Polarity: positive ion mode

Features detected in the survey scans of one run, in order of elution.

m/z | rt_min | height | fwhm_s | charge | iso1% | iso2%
631.539 | 17.01 | 4.6e1 | 3 | - | - | -
510.464 | 17.01 | 4.5e1 | 11 | - | - | -
593.364 | 17.01 | 3.3e1 | 8 | - | - | -
599.477 | 17.02 | 3.7e1 | 9 | - | - | -
653.623 | 17.02 | 3.3e1 | 5 | - | - | -
665.631 | 17.02 | 3.3e1 | 4 | - | - | -
197.975 | 17.02 | 1.9e1 | 6 | - | - | -
569.418 | 17.02 | 1.5e1 | 4 | - | - | -
594.384 | 17.02 | 1.4e1 | 3 | - | - | -
617.524 | 17.03 | 5.0e1 | 19 | - | - | -
684.600 | 17.03 | 4.7e1 | 7 | - | - | -
561.475 | 17.03 | 4.1e1 | 11 | - | - | -
627.507 | 17.03 | 3.5e1 | 4 | - | - | -
492.425 | 17.03 | 1.8e1 | 3 | - | - | -
522.454 | 17.04 | 4.9e1 | 6 | - | - | -
586.481 | 17.04 | 4.3e1 | 11 | - | - | -
572.473 | 17.04 | 3.8e1 | 6 | - | - | -
573.455 | 17.04 | 3.7e1 | 4 | - | - | -
511.471 | 17.04 | 2.7e1 | 6 | - | - | -
780.635 | 17.04 | 1.2e1 | 7 | - | - | -
567.526 | 17.05 | 6.1e1 | 9 | - | - | -
605.536 | 17.05 | 6.1e1 | 6 | - | - | -
560.472 | 17.05 | 5.0e1 | 10 | - | - | -
613.484 | 17.05 | 4.4e1 | 6 | - | - | -
657.553 | 17.05 | 4.4e1 | 4 | - | - | -
718.642 | 17.05 | 4.4e1 | 6 | - | - | -
512.474 | 17.05 | 4.2e1 | 4 | - | - | -
304.959 | 17.05 | 3.1e1 | 4 | - | - | -
462.816 | 17.05 | 9.1e0 | 3 | - | - | -
593.527 | 17.06 | 6.0e1 | 7 | - | - | -
591.515 | 17.06 | 5.3e1 | 20 | - | - | -
628.517 | 17.06 | 4.7e1 | 7 | - | - | -
482.435 | 17.06 | 2.8e1 | 5 | - | - | -
102.096 | 17.06 | 2.5e1 | 5 | - | - | -
527.507 | 17.06 | 2.4e1 | 5 | - | - | -
480.408 | 17.06 | 1.7e1 | 4 | - | - | -
170.098 | 17.06 | 1.7e1 | 9 | - | - | -
149.025 | 17.06 | 1.5e1 | 3 | - | - | -
812.727 | 17.06 | 1.3e1 | 2 | - | - | -
536.475 | 17.06 | 5.8e1 | 13 | - | - | -
273.155 | 17.06 | 4.5e1 | 17 | - | - | -
547.455 | 17.06 | 3.5e1 | 4 | - | - | -
487.344 | 17.06 | 3.1e1 | 4 | - | - | -
557.442 | 17.06 | 2.9e1 | 5 | - | - | -
758.619 | 17.06 | 2.1e1 | 4 | - | - | -
645.544 | 17.07 | 6.1e1 | 11 | - | - | -
540.515 | 17.07 | 5.7e1 | 7 | - | - | -
728.647 | 17.07 | 5.1e1 | 3 | 1 | 32 | -
627.523 | 17.07 | 4.8e1 | 7 | - | - | -
563.482 | 17.07 | 4.5e1 | 4 | - | - | -
598.583 | 17.07 | 4.4e1 | 5 | - | - | -
599.485 | 17.07 | 4.1e1 | 11 | - | - | -
146.981 | 17.07 | 3.2e1 | 9 | - | - | -
494.434 | 17.07 | 3.1e1 | 10 | - | - | -
486.468 | 17.07 | 1.8e1 | 6 | - | - | -
714.618 | 17.08 | 4.4e1 | 6 | - | - | -
401.909 | 17.08 | 2.7e1 | 6 | - | - | -
762.716 | 17.08 | 2.4e1 | 2 | - | - | -
617.522 | 17.09 | 5.4e1 | 2 | - | - | -
430.886 | 17.09 | 4.8e1 | 13 | - | - | -
655.545 | 17.09 | 4.7e1 | 7 | - | - | -
575.485 | 17.09 | 4.6e1 | 7 | - | - | -
671.572 | 17.09 | 4.4e1 | 7 | - | - | -
713.607 | 17.09 | 3.0e1 | 5 | - | - | -
689.603 | 17.10 | 5.1e1 | 10 | - | - | -
144.986 | 17.10 | 4.6e1 | 3 | - | - | -
129.992 | 17.10 | 4.6e1 | 8 | - | - | -
508.440 | 17.10 | 3.6e1 | 2 | - | - | -
509.448 | 17.10 | 2.6e1 | 6 | - | - | -
1103.613 | 17.10 | 2.3e1 | 4 | - | - | -
794.647 | 17.10 | 1.7e1 | 5 | - | - | -
506.433 | 17.11 | 3.5e1 | 9 | - | - | -
186.149 | 17.11 | 2.4e1 | 9 | - | - | -
537.872 | 17.11 | 2.1e1 | 5 | - | - | -
623.571 | 17.12 | 5.8e1 | 3 | - | - | -
583.545 | 17.12 | 5.5e1 | 19 | - | - | -
730.624 | 17.12 | 4.8e1 | 3 | - | - | -
553.505 | 17.12 | 4.7e1 | 11 | - | - | -
513.483 | 17.12 | 2.3e1 | 8 | - | - | -
471.305 | 17.12 | 2.1e1 | 5 | - | - | -
825.607 | 17.12 | 1.9e1 | 5 | - | - | -
685.153 | 17.12 | 3.8e1 | 6 | - | - | -
561.465 | 17.12 | 3.7e1 | 9 | - | - | -
701.597 | 17.12 | 3.6e1 | 4 | - | - | -
533.442 | 17.12 | 3.0e1 | 6 | - | - | -
498.459 | 17.12 | 2.7e1 | 7 | - | - | -
511.467 | 17.12 | 2.2e1 | 3 | - | - | -
527.496 | 17.12 | 2.2e1 | 4 | - | - | -
727.615 | 17.12 | 1.8e1 | 6 | - | - | -
682.572 | 17.13 | 5.5e1 | 8 | - | - | -
584.557 | 17.13 | 4.4e1 | 7 | - | - | -
698.585 | 17.13 | 4.1e1 | 6 | - | - | -
362.908 | 17.13 | 3.0e1 | 6 | - | - | -
544.449 | 17.13 | 2.3e1 | 6 | - | - | -
698.153 | 17.13 | 2.2e1 | 5 | - | - | -
365.872 | 17.13 | 1.2e1 | 4 | - | - | -
614.511 | 17.14 | 5.4e1 | 8 | - | - | -
673.571 | 17.14 | 5.3e1 | 8 | - | - | -
421.298 | 17.14 | 4.9e1 | 3 | - | - | -
687.149 | 17.14 | 2.1e1 | 4 | - | - | -
326.861 | 17.14 | 2.1e1 | 5 | - | - | -
530.431 | 17.14 | 2.1e1 | 10 | - | - | -
577.501 | 17.15 | 5.9e1 | 13 | - | - | -
593.523 | 17.15 | 5.7e1 | 4 | - | - | -
520.450 | 17.15 | 3.8e1 | 10 | - | - | -
229.132 | 17.15 | 3.2e1 | 5 | - | - | -
484.447 | 17.15 | 2.8e1 | 10 | - | - | -
147.929 | 17.15 | 1.5e1 | 6 | - | - | -
647.559 | 17.16 | 6.1e1 | 6 | - | - | -
565.507 | 17.16 | 5.4e1 | 13 | - | - | -
642.525 | 17.16 | 4.7e1 | 5 | - | - | -
537.462 | 17.16 | 3.8e1 | 4 | - | - | -
401.917 | 17.16 | 3.0e1 | 6 | - | - | -
427.287 | 17.16 | 2.4e1 | 3 | - | - | -
102.092 | 17.16 | 2.4e1 | 8 | - | - | -
645.557 | 17.17 | 6.0e1 | 11 | - | - | -
524.472 | 17.17 | 6.0e1 | 14 | - | - | -
656.556 | 17.17 | 5.9e1 | 10 | - | - | -
581.541 | 17.17 | 5.8e1 | 5 | - | - | -
144.983 | 17.17 | 5.8e1 | 22 | - | - | -
526.492 | 17.17 | 5.5e1 | 5 | - | - | -
665.614 | 17.17 | 5.2e1 | 5 | - | - | -
732.659 | 17.17 | 4.4e1 | 12 | - | - | -
546.450 | 17.17 | 4.3e1 | 6 | - | - | -
570.552 | 17.17 | 4.1e1 | 6 | - | - | -
512.471 | 17.17 | 3.9e1 | 3 | - | - | -
469.895 | 17.17 | 3.6e1 | 12 | - | - | -
710.615 | 17.17 | 3.4e1 | 2 | - | - | -
547.450 | 17.17 | 3.3e1 | 5 | - | - | -
518.432 | 17.17 | 3.0e1 | 3 | - | - | -
802.718 | 17.17 | 2.8e1 | 5 | - | - | -
480.409 | 17.17 | 2.2e1 | 4 | - | - | -
473.316 | 17.17 | 1.8e1 | 6 | - | - | -
677.616 | 17.17 | 4.9e1 | 6 | - | - | -
722.627 | 17.17 | 4.5e1 | 3 | - | - | -
746.655 | 17.17 | 4.0e1 | 3 | - | - | -
673.587 | 17.17 | 3.9e1 | 18 | - | - | -
182.191 | 17.17 | 3.6e1 | 8 | - | - | -
523.460 | 17.17 | 3.2e1 | 19 | - | - | -
542.525 | 17.17 | 3.2e1 | 6 | - | - | -
740.629 | 17.17 | 2.9e1 | 7 | - | - | -
482.438 | 17.17 | 2.6e1 | 4 | - | - | -
570.433 | 17.17 | 2.5e1 | 6 | - | - | -
359.213 | 17.17 | 1.9e1 | 7 | - | - | -
634.828 | 17.17 | 1.7e1 | 3 | - | - | -
197.968 | 17.17 | 1.6e1 | 2 | - | - | -
510.458 | 17.18 | 5.0e1 | 4 | - | - | -
535.455 | 17.18 | 4.4e1 | 13 | - | - | -
575.475 | 17.18 | 4.2e1 | 5 | - | - | -
553.499 | 17.18 | 4.1e1 | 5 | - | - | -
760.642 | 17.18 | 3.3e1 | 5 | - | - | -
776.682 | 17.18 | 2.8e1 | 6 | - | - | -
505.417 | 17.18 | 2.7e1 | 8 | - | - | -
566.854 | 17.18 | 2.3e1 | 11 | - | - | -
528.515 | 17.18 | 2.3e1 | 4 | - | - | -
675.593 | 17.19 | 5.9e1 | 7 | - | - | -
629.521 | 17.19 | 5.1e1 | 17 | - | - | -
599.502 | 17.19 | 4.7e1 | 6 | - | - | -
748.669 | 17.19 | 3.3e1 | 3 | - | - | -
525.466 | 17.19 | 2.7e1 | 4 | - | - | -
530.800 | 17.19 | 2.4e1 | 9 | - | - | -
486.460 | 17.19 | 1.7e1 | 3 | - | - | -
643.526 | 17.20 | 5.6e1 | 5 | - | - | -
625.586 | 17.20 | 4.7e1 | 4 | - | - | -
738.641 | 17.20 | 3.7e1 | 6 | - | - | -
494.420 | 17.20 | 3.5e1 | 5 | - | - | -
597.443 | 17.20 | 2.4e1 | 4 | - | - | -
479.403 | 17.20 | 1.1e1 | 5 | - | - | -
273.158 | 17.21 | 5.3e1 | 6 | - | - | -
551.490 | 17.21 | 5.0e1 | 28 | - | - | -
643.547 | 17.21 | 4.6e1 | 5 | - | - | -
229.135 | 17.21 | 3.8e1 | 5 | - | - | -
569.544 | 17.21 | 3.6e1 | 4 | - | - | -
559.447 | 17.21 | 3.5e1 | 3 | - | - | -
304.964 | 17.21 | 2.9e1 | 4 | - | - | -
124.089 | 17.21 | 1.3e1 | 7 | - | - | -
472.456 | 17.21 | 1.2e1 | 4 | - | - | -
661.587 | 17.22 | 5.7e1 | 4 | - | - | -
546.460 | 17.22 | 3.7e1 | 7 | - | - | -
146.984 | 17.22 | 2.9e1 | 9 | - | - | -
545.429 | 17.22 | 2.8e1 | 4 | - | - | -
547.471 | 17.22 | 2.8e1 | 6 | - | - | -
732.645 | 17.23 | 6.0e1 | 6 | - | - | -
589.502 | 17.23 | 5.6e1 | 12 | - | - | -
641.539 | 17.23 | 5.5e1 | 6 | - | - | -
601.496 | 17.23 | 4.7e1 | 18 | - | - | -
657.543 | 17.23 | 4.2e1 | 6 | - | - | -
519.433 | 17.23 | 2.4e1 | 10 | - | - | -
600.491 | 17.23 | 5.6e1 | 4 | - | - | -
534.457 | 17.23 | 5.2e1 | 8 | - | - | -
671.565 | 17.23 | 4.8e1 | 9 | - | - | -
508.448 | 17.23 | 4.3e1 | 6 | - | - | -
535.464 | 17.23 | 4.3e1 | 4 | - | - | -
712.610 | 17.23 | 3.7e1 | 8 | - | - | -
102.130 | 17.23 | 3.4e1 | 11 | - | - | -
514.509 | 17.23 | 2.9e1 | 6 | - | - | -
103.960 | 17.23 | 1.9e1 | 13 | - | - | -
617.527 | 17.24 | 6.1e1 | 6 | - | - | -
522.459 | 17.24 | 5.4e1 | 18 | - | - | -
679.644 | 17.24 | 3.4e1 | 4 | - | - | -
667.532 | 17.24 | 3.0e1 | 5 | - | - | -
427.269 | 17.24 | 2.5e1 | 3 | - | - | -
527.498 | 17.24 | 2.4e1 | 5 | - | - | -
605.855 | 17.24 | 2.2e1 | 10 | - | - | -
565.498 | 17.25 | 5.1e1 | 3 | - | - | -
586.474 | 17.25 | 4.4e1 | 4 | - | - | -
626.615 | 17.25 | 3.4e1 | 5 | - | - | -
693.525 | 17.25 | 2.4e1 | 3 | - | - | -
480.433 | 17.25 | 1.8e1 | 5 | - | - | -
841.722 | 17.25 | 1.4e1 | 3 | - | - | -
682.587 | 17.26 | 6.0e1 | 8 | - | - | -
710.630 | 17.26 | 4.5e1 | 5 | - | - | -
587.478 | 17.26 | 4.2e1 | 6 | - | - | -
691.625 | 17.26 | 3.6e1 | 6 | - | - | -
558.459 | 17.26 | 3.3e1 | 4 | - | - | -
631.541 | 17.27 | 6.0e1 | 16 | - | - | -
443.305 | 17.27 | 5.8e1 | 8 | - | - | -
553.511 | 17.27 | 4.7e1 | 5 | - | - | -
487.329 | 17.27 | 4.4e1 | 14 | - | - | -
627.505 | 17.27 | 4.1e1 | 13 | - | - | -
561.461 | 17.27 | 4.1e1 | 7 | - | - | -
545.441 | 17.27 | 2.8e1 | 7 | - | - | -
711.621 | 17.27 | 2.5e1 | 8 | - | - | -
571.548 | 17.27 | 2.1e1 | 6 | - | - | -
391.262 | 17.27 | 1.5e1 | 6 | - | - | -
512.479 | 17.28 | 5.2e1 | 12 | - | - | -
716.630 | 17.28 | 4.8e1 | 5 | - | - | -
730.631 | 17.28 | 4.3e1 | 4 | - | - | -
304.958 | 17.28 | 3.1e1 | 8 | - | - | -
615.516 | 17.28 | 5.1e1 | 11 | - | - | -
710.596 | 17.28 | 4.7e1 | 6 | - | - | -
326.861 | 17.28 | 3.1e1 | 10 | - | - | -
575.366 | 17.28 | 2.9e1 | 4 | - | - | -
506.431 | 17.28 | 2.8e1 | 5 | - | - | -
544.422 | 17.28 | 2.4e1 | 5 | - | - | -
765.457 | 17.28 | 1.5e1 | 4 | - | - | -
732.660 | 17.29 | 5.1e1 | 6 | - | - | -
629.525 | 17.29 | 4.6e1 | 5 | - | - | -
675.596 | 17.29 | 4.4e1 | 4 | - | - | -
684.579 | 17.29 | 4.4e1 | 7 | - | - | -
683.573 | 17.29 | 4.2e1 | 7 | - | - | -
510.461 | 17.29 | 4.2e1 | 6 | - | - | -
557.436 | 17.29 | 2.4e1 | 2 | - | - | -
528.506 | 17.29 | 2.3e1 | 4 | - | - | -
471.298 | 17.29 | 2.2e1 | 4 | - | - | -
537.867 | 17.29 | 2.0e1 | 4 | - | - | -
414.248 | 17.29 | 1.8e1 | 5 | - | - | -
462.359 | 17.29 | 1.3e1 | 4 | - | - | -
565.510 | 17.30 | 5.7e1 | 6 | - | - | -
677.593 | 17.30 | 5.4e1 | 4 | - | - | -
586.480 | 17.30 | 4.9e1 | 9 | - | - | -
399.286 | 17.30 | 4.7e1 | 4 | - | - | -
697.592 | 17.30 | 3.2e1 | 6 | - | - | -
756.638 | 17.30 | 2.6e1 | 2 | - | - | -
507.429 | 17.30 | 2.0e1 | 6 | - | - | -
482.442 | 17.30 | 2.0e1 | 3 | - | - | -
587.479 | 17.31 | 3.8e1 | 6 | - | - | -
726.603 | 17.31 | 3.2e1 | 5 | - | - | -
538.486 | 17.32 | 6.1e1 | 6 | - | - | -
718.644 | 17.32 | 5.4e1 | 3 | - | - | -
553.502 | 17.32 | 5.3e1 | 5 | - | - | -
643.544 | 17.32 | 4.4e1 | 6 | - | - | -
639.494 | 17.32 | 2.9e1 | 4 | - | - | -
725.586 | 17.32 | 2.7e1 | 5 | - | - | -
466.382 | 17.32 | 2.1e1 | 5 | - | - | -
713.625 | 17.32 | 2.0e1 | 5 | - | - | -
669.568 | 17.33 | 4.8e1 | 7 | - | - | -
413.251 | 17.33 | 4.6e1 | 7 | - | - | -
601.490 | 17.34 | 6.1e1 | 12 | - | - | -
683.558 | 17.34 | 4.3e1 | 6 | - | - | -
597.560 | 17.34 | 4.0e1 | 3 | - | - | -
102.133 | 17.34 | 3.3e1 | 15 | - | - | -
544.447 | 17.34 | 2.5e1 | 3 | - | - | -
903.666 | 17.34 | 2.0e1 | 7 | - | - | -
702.817 | 17.34 | 1.9e1 | 3 | - | - | -
273.154 | 17.34 | 5.3e1 | 9 | - | - | -
129.990 | 17.34 | 4.9e1 | 31 | - | - | -
541.521 | 17.34 | 3.0e1 | 4 | - | - | -
626.580 | 17.35 | 5.6e1 | 3 | - | - | -
628.529 | 17.35 | 5.2e1 | 5 | - | - | -
657.555 | 17.35 | 4.6e1 | 12 | - | - | -
584.571 | 17.35 | 3.4e1 | 8 | - | - | -
555.527 | 17.35 | 3.3e1 | 4 | - | - | -
102.095 | 17.35 | 2.2e1 | 8 | - | - | -
651.586 | 17.36 | 5.7e1 | 3 | - | - | -
665.611 | 17.36 | 5.3e1 | 8 | - | - | -
656.551 | 17.36 | 5.2e1 | 7 | - | - | -
560.472 | 17.36 | 5.2e1 | 11 | - | - | -
558.451 | 17.36 | 3.2e1 | 5 | - | - | -
752.651 | 17.36 | 2.8e1 | 6 | - | - | -
773.605 | 17.36 | 2.6e1 | 8 | - | - | -
484.449 | 17.36 | 2.4e1 | 4 | - | - | -
567.523 | 17.37 | 5.7e1 | 5 | - | - | -
419.285 | 17.37 | 5.6e1 | 4 | - | - | -
730.631 | 17.37 | 5.2e1 | 4 | - | - | -
469.902 | 17.37 | 3.7e1 | 6 | - | - | -
496.444 | 17.37 | 3.7e1 | 8 | - | - | -
443.298 | 17.37 | 3.6e1 | 5 | - | - | -
661.587 | 17.38 | 6.0e1 | 9 | - | - | -
714.605 | 17.38 | 4.4e1 | 5 | - | - | -
724.643 | 17.38 | 3.9e1 | 5 | - | - | -
471.315 | 17.38 | 1.8e1 | 7 | - | - | -
530.808 | 17.38 | 1.7e1 | 4 | - | - | -
682.576 | 17.39 | 4.7e1 | 4 | - | - | -
338.328 | 17.39 | 4.6e1 | 8 | - | - | -
686.465 | 17.39 | 4.4e1 | 6 | - | - | -
573.470 | 17.39 | 4.2e1 | 16 | - | - | -
521.443 | 17.39 | 3.0e1 | 11 | - | - | -
544.439 | 17.39 | 2.6e1 | 4 | - | - | -
504.416 | 17.39 | 2.4e1 | 10 | - | - | -
103.961 | 17.39 | 1.6e1 | 7 | - | - | -
534.460 | 17.39 | 4.6e1 | 6 | - | - | -
758.656 | 17.39 | 4.4e1 | 5 | - | - | -
746.644 | 17.39 | 4.2e1 | 7 | - | - | -
532.441 | 17.39 | 3.9e1 | 6 | - | - | -
537.477 | 17.39 | 3.8e1 | 3 | - | - | -
304.962 | 17.39 | 3.2e1 | 4 | - | - | -
756.646 | 17.39 | 2.5e1 | 4 | - | - | -
478.407 | 17.39 | 1.6e1 | 6 | - | - | -
696.600 | 17.40 | 5.5e1 | 9 | 1 | 70 | -
575.481 | 17.40 | 4.9e1 | 3 | - | - | -
716.624 | 17.40 | 4.9e1 | 6 | - | - | -
712.589 | 17.40 | 3.6e1 | 5 | - | - | -
555.414 | 17.40 | 1.7e1 | 4 | - | - | -
683.578 | 17.41 | 3.6e1 | 4 | - | - | -
547.458 | 17.41 | 3.0e1 | 5 | - | - | -
487.338 | 17.41 | 2.5e1 | 5 | - | - | -
517.412 | 17.41 | 2.2e1 | 6 | - | - | -
545.428 | 17.41 | 1.9e1 | 5 | - | - | -
505.415 | 17.41 | 1.7e1 | 4 | - | - | -
522.465 | 17.42 | 5.8e1 | 11 | - | - | -
589.492 | 17.42 | 5.2e1 | 6 | - | - | -
625.590 | 17.42 | 4.1e1 | 5 | - | - | -
747.628 | 17.42 | 2.7e1 | 4 | - | - | -
433.304 | 17.42 | 2.5e1 | 5 | - | - | -
482.439 | 17.42 | 2.3e1 | 4 | - | - | -
605.857 | 17.42 | 2.1e1 | 7 | - | - | -
886.534 | 17.42 | 1.7e1 | 3 | - | - | -
359.222 | 17.42 | 1.4e1 | 4 | - | - | -
540.499 | 17.43 | 6.2e1 | 6 | - | - | -
659.558 | 17.43 | 5.6e1 | 5 | - | - | -
541.509 | 17.43 | 2.6e1 | 5 | - | - | -
507.427 | 17.43 | 2.2e1 | 4 | - | - | -
485.449 | 17.43 | 1.1e1 | 5 | - | - | -
362.909 | 17.44 | 4.8e1 | 21 | - | - | -
510.460 | 17.44 | 4.3e1 | 5 | - | - | -
572.476 | 17.44 | 3.6e1 | 6 | - | - | -
717.616 | 17.44 | 3.2e1 | 3 | - | - | -
687.606 | 17.44 | 3.1e1 | 4 | - | - | -
537.875 | 17.44 | 2.1e1 | 4 | - | - | -
124.093 | 17.44 | 1.2e1 | 3 | - | - | -
614.506 | 17.45 | 6.1e1 | 7 | - | - | -
600.487 | 17.45 | 4.8e1 | 5 | - | - | -
510.468 | 17.45 | 4.5e1 | 5 | - | - | -
570.549 | 17.45 | 3.3e1 | 5 | - | - | -
492.409 | 17.45 | 2.2e1 | 7 | - | - | -
522.457 | 17.45 | 4.5e1 | 7 | - | - | -
714.617 | 17.45 | 4.2e1 | 7 | - | - | -
533.425 | 17.45 | 3.2e1 | 6 | - | - | -
525.479 | 17.45 | 3.2e1 | 5 | - | - | -
762.663 | 17.45 | 3.0e1 | 8 | - | - | -
528.500 | 17.45 | 2.9e1 | 3 | - | - | -
571.443 | 17.45 | 2.7e1 | 3 | - | - | -
480.419 | 17.45 | 2.6e1 | 4 | - | - | -
816.519 | 17.45 | 2.0e1 | 5 | - | - | -
1021.546 | 17.46 | 6.1e1 | 9 | 1 | 62 | -
338.323 | 17.46 | 4.2e1 | 14 | - | - | -
490.394 | 17.46 | 1.6e1 | 4 | - | - | -
493.413 | 17.46 | 1.4e1 | 6 | - | - | -
560.480 | 17.47 | 5.3e1 | 5 | - | - | -
519.427 | 17.47 | 2.6e1 | 3 | - | - | -
703.481 | 17.47 | 1.7e1 | 6 | - | - | -
556.425 | 17.47 | 1.7e1 | 3 | - | - | -
548.476 | 17.48 | 6.0e1 | 9 | - | - | -
677.625 | 17.48 | 4.4e1 | 3 | - | - | -
744.654 | 17.48 | 4.3e1 | 9 | - | - | -
625.603 | 17.48 | 3.4e1 | 6 | - | - | -
726.624 | 17.48 | 3.4e1 | 5 | - | - | -
186.143 | 17.48 | 1.6e1 | 3 | - | - | -
656.542 | 17.49 | 5.9e1 | 6 | - | - | -
643.533 | 17.49 | 5.3e1 | 9 | - | - | -
730.648 | 17.49 | 4.9e1 | 5 | - | - | -
413.253 | 17.49 | 4.3e1 | 3 | - | - | -
487.332 | 17.49 | 2.5e1 | 5 | - | - | -
657.556 | 17.50 | 5.1e1 | 6 | - | - | -
746.645 | 17.50 | 4.2e1 | 7 | - | - | -
532.435 | 17.50 | 3.6e1 | 14 | - | - | -
401.914 | 17.50 | 3.0e1 | 6 | - | - | -
751.663 | 17.50 | 2.5e1 | 6 | - | - | -
146.978 | 17.50 | 2.4e1 | 5 | - | - | -
799.640 | 17.50 | 2.3e1 | 4 | - | - | -
484.462 | 17.50 | 2.3e1 | 3 | - | - | -
443.300 | 17.50 | 2.2e1 | 4 | - | - | -
440.927 | 17.50 | 1.6e1 | 4 | - | - | -
673.580 | 17.50 | 4.4e1 | 4 | - | - | -
419.295 | 17.50 | 4.0e1 | 5 | - | - | -
498.855 | 17.50 | 3.4e1 | 6 | - | - | -
583.439 | 17.50 | 2.8e1 | 3 | - | - | -
639.478 | 17.50 | 2.2e1 | 7 | - | - | -
513.476 | 17.50 | 2.1e1 | 9 | - | - | -
